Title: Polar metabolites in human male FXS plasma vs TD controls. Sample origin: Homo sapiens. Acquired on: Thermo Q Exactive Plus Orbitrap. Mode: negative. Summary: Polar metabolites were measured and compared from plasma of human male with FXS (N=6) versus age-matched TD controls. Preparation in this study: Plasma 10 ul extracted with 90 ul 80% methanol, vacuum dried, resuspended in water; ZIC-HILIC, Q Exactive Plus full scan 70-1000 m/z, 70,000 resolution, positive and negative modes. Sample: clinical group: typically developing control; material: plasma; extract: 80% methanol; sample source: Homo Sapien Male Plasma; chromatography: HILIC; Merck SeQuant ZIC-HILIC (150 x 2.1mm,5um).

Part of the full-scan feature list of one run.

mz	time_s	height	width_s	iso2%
109.039	9	2.4e6	13	-
131.035	9	1.1e6	13	-
94.979	11	8.9e6	14	-
134.046	12	4.9e6	10	-
106.040	17	8.7e6	9	-
91.029	22	1.6e6	10	-
106.040	24	1.3e7	6	-
131.035	24	1.6e6	6	-
82.028	24	1.0e6	7	-
134.046	25	4.9e6	10	-
109.039	31	2.5e6	20	-
91.029	31	1.5e6	9	-
131.035	32	1.2e6	9	-
128.034	32	8.3e5	16	-
134.046	38	4.6e6	13	-
106.040	44	1.3e7	16	-
91.029	44	1.6e6	17	-
131.035	44	1.6e6	9	-
134.046	50	4.6e6	19	-
128.034	50	8.2e5	13	-
83.024	51	2.6e6	20	-
131.035	56	1.2e6	17	-
121.051	56	1.2e6	29	-
91.029	57	1.4e6	14	-
94.979	58	8.9e6	6	-
154.946	61	1.5e6	27	-
128.034	63	8.0e5	7	-
134.046	69	4.5e6	6	-
172.957	69	3.5e6	33	-
91.029	69	9.4e5	6	-
91.029	73	1.6e6	10	-
131.035	76	1.0e6	13	-
94.979	77	9.0e6	10	-
116.927	82	1.7e6	26	-
94.979	83	8.9e6	7	-
134.046	83	4.5e6	13	-
120.056	85	1.2e6	9	-
91.029	86	1.7e6	7	-
94.979	92	9.2e6	10	-
106.040	95	1.5e7	26	-
